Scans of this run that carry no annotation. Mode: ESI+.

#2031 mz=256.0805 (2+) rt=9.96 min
124.040 100
133.050 7

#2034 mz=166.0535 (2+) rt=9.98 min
74.024 100
56.050 33
166.053 28
75.027 26
149.027 19
102.056 18
120.081 5

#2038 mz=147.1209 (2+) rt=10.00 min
147.121 100
88.048 32
87.045 26
60.082 18
61.085 13
61.079 2

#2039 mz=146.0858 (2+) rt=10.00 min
87.045 100
60.082 53

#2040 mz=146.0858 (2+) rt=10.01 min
87.045 100
60.082 54

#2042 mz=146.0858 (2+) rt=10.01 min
87.045 100
60.082 53

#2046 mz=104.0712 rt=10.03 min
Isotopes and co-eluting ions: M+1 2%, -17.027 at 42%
58.066 100

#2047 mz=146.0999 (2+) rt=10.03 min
87.045 100
60.082 47

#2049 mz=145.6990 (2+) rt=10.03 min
87.045 100
60.082 57

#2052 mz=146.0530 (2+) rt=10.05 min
87.045 100
60.082 58

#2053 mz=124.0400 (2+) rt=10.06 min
124.040 100
80.050 14
96.045 8
78.035 4
53.039 1

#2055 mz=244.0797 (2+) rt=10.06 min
244.079 100
226.069 9
203.054 2
143.031 1
70.066 1

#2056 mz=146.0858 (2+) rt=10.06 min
87.045 100
60.082 54

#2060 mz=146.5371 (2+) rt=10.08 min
88.048 100
87.045 90
60.082 56
61.085 41
101.017 27

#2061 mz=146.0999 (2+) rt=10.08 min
87.045 100
60.082 56

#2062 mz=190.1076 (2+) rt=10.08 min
190.107 100
126.092 68
101.060 41
144.102 41
55.055 26
98.097 22
90.056 20
154.087 9
59.050 8
83.050 7
70.066 7
130.050 6
113.079 5
84.045 5

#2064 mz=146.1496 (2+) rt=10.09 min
87.045 100
60.082 52

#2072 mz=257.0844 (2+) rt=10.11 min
125.043 100
124.040 91
133.050 8
134.053 5
257.085 5
80.050 4

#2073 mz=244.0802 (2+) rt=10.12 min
244.080 100
226.069 8
203.053 3
143.032 1
121.792 1
70.066 1
101.061 1
86.366 1
70.700 1
85.818 1
226.108 1
136.978 1
181.817 1
153.895 1
107.881 1

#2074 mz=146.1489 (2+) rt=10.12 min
87.045 100
60.082 55

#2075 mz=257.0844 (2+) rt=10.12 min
125.043 100
124.040 86
133.050 8
257.085 6
134.054 5
80.050 4

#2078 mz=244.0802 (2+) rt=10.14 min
244.079 100
226.068 10
203.053 5
82.829 1
79.307 1
86.522 1
77.942 1
159.059 1
86.790 1
82.871 1
99.958 1
82.853 1
90.675 1
86.682 1
79.242 1
86.601 1
82.796 1
73.393 1
70.695 1
94.734 1
82.776 1
86.629 1
75.883 1
79.312 1
75.906 1
69.837 1
176.371 1
110.322 1

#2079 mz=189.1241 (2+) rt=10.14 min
112.076 100
70.066 98
189.124 97
126.092 60
172.097 44
129.103 24
171.113 18
130.086 13
116.071 10
84.082 10

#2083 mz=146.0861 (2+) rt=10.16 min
87.045 100
60.082 49

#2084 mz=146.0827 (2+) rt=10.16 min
87.045 100
60.082 53

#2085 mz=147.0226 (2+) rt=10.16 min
88.048 100
87.045 76
60.082 54
61.085 41
101.017 23
147.022 11

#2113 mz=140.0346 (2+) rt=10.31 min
140.034 100
112.040 68

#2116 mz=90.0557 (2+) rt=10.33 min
90.056 100
72.082 76
79.216 15
107.870 6
79.124 6
82.773 6
86.581 6
82.676 6
82.746 6
82.778 6
86.561 5
73.085 5
95.030 5
86.546 5
58.930 5
79.237 5
82.801 5
69.828 5
99.660 5
72.752 5
95.058 5
86.533 5
75.879 5
95.024 4
96.218 4
75.883 4
70.688 4
79.175 4

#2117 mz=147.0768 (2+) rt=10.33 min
88.048 100
87.045 84
60.082 58
61.085 37
130.050 32
101.017 29
84.045 10
105.067 5
147.077 5
61.079 5
101.072 5
123.965 5

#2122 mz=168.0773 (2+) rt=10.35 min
95.061 100
168.077 86
124.088 10
138.055 4

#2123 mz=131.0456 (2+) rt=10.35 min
85.040 100
131.045 42
57.046 5
60.046 4

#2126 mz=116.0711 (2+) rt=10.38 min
70.066 100
116.071 28

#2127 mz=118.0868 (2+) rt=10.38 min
72.082 100
118.087 16
55.055 14

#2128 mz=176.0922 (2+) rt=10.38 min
176.092 100
98.061 31
116.071 30
87.045 28
70.066 20
140.071 17
130.087 11
94.066 11
158.081 9
112.076 7
90.056 6
84.082 5
69.034 4
114.055 4
113.079 3
68.050 3
86.061 2

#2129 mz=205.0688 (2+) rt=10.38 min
205.069 100
188.071 6
131.054 4
159.085 3
84.045 2
130.050 2
86.356 2
85.048 1
107.870 1
78.441 1
82.016 1
149.065 1
81.897 1
81.807 1
83.553 1
77.935 1
89.589 1
78.287 1
77.805 1
82.021 1
78.317 1
98.554 1
139.059 1
75.249 1
77.739 1
85.808 1
95.290 1
78.487 1

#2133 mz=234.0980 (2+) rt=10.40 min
198.076 100
216.087 35
170.081 14
144.993 11
234.100 11
55.019 10
70.030 7
217.107 4

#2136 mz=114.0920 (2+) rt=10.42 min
114.092 100
96.081 7
79.055 7
69.071 6
68.050 4
86.061 3
76.371 2
79.728 2
73.234 2
79.685 2
107.866 2
87.092 1
97.065 1
79.717 1
83.311 1
76.384 1
76.331 1
79.741 1
54.121 1
73.184 1
95.691 1
96.219 1
110.893 1
77.742 1
73.283 1
76.306 1
55.019 1
130.033 1

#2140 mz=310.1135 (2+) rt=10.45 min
274.092 100
292.103 30
167.034 27
121.029 26
197.045 20
179.034 10
60.045 10
232.082 9
256.082 9
112.040 8
196.060 8
84.045 8
172.060 7
310.113 7
68.050 7
214.071 7
215.055 7
154.050 6
250.092 6
96.045 4
151.039 4
81.034 4
178.050 4
103.039 4
136.040 4
166.050 4

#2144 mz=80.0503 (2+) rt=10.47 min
80.050 100
53.039 1

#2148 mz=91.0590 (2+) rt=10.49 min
91.059 100
72.733 10
79.198 9
75.865 9
72.696 9
86.510 8
79.249 8
95.003 8
72.737 8
86.565 8
86.491 8
79.243 8
75.860 8
99.699 7
70.694 7
58.933 7
75.779 7
79.106 7
69.796 7
72.778 7
72.681 7
79.133 6
104.746 6
67.033 6
107.875 6
82.692 6
72.716 6
96.224 6

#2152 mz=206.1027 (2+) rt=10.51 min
206.103 100
188.092 56
86.061 35
158.081 20
74.061 18
129.055 11
56.050 10
97.029 9
62.061 8
128.071 8
170.081 7
171.066 5
189.076 4
98.061 4
69.034 2
111.045 2

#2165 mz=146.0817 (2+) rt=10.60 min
87.045 100
60.082 54
100.076 15
146.082 13
82.066 6

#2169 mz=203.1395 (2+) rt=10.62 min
84.082 100
130.087 75
203.139 45
140.107 11
56.050 4

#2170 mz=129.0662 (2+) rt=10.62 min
84.045 100
129.066 11
56.050 5

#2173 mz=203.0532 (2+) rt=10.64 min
84.082 100
130.087 82
203.053 27
140.107 10
56.050 5

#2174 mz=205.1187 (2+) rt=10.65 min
187.108 100
141.102 43
82.066 35
128.071 32
170.082 21
142.086 16
55.055 10
205.117 7
145.098 5
74.024 5
56.050 5
99.092 4
188.070 4
100.076 4

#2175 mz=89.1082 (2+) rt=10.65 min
72.082 100

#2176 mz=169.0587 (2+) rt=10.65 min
169.059 100
152.071 92
134.060 35

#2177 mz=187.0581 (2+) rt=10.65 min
187.057 100
141.102 18
82.066 17
170.082 11
128.071 9
141.066 9
95.061 7
55.055 6
86.359 3
99.092 2
79.045 2
146.081 2
79.119 2
72.600 2
79.073 2
75.788 2
79.062 2
79.129 2
75.694 2
79.174 2
94.911 2
180.898 2
96.219 2
138.556 1
75.798 1
94.944 1
74.024 1
82.624 1

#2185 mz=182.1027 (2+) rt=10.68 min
129.055 100
121.065 37
182.102 21
69.034 20
83.050 8
165.076 7
55.055 7
79.183 6
77.937 6
75.763 6
90.624 6
107.869 5
72.710 5
86.412 5
82.689 5
94.994 5
54.122 5
94.988 5
75.818 5
96.215 5
72.675 5
132.735 5
82.527 5
75.802 4
79.066 4
110.147 4
90.480 4
79.205 4

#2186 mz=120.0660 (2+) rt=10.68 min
74.061 100
56.050 55
102.055 26
120.066 12

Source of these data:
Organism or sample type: Homo sapiens
Acquired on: Thermo Q Exactive HF hybrid Orbitrap
Study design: Global polar stool metabolomics in children at high risk of peanut allergy, comparing those who developed peanut allergy with those who stayed tolerant. Stool was sampled in infancy and again in mid-childhood from the same children.
Material: feces
Time: infancy
Clinical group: not peanut allergic (tolerant)
Run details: chromatography: HILIC; SeQuant ZIC-pHILIC (150 x 2.1 mm,5um); allergic infant: Tolerant infant
Data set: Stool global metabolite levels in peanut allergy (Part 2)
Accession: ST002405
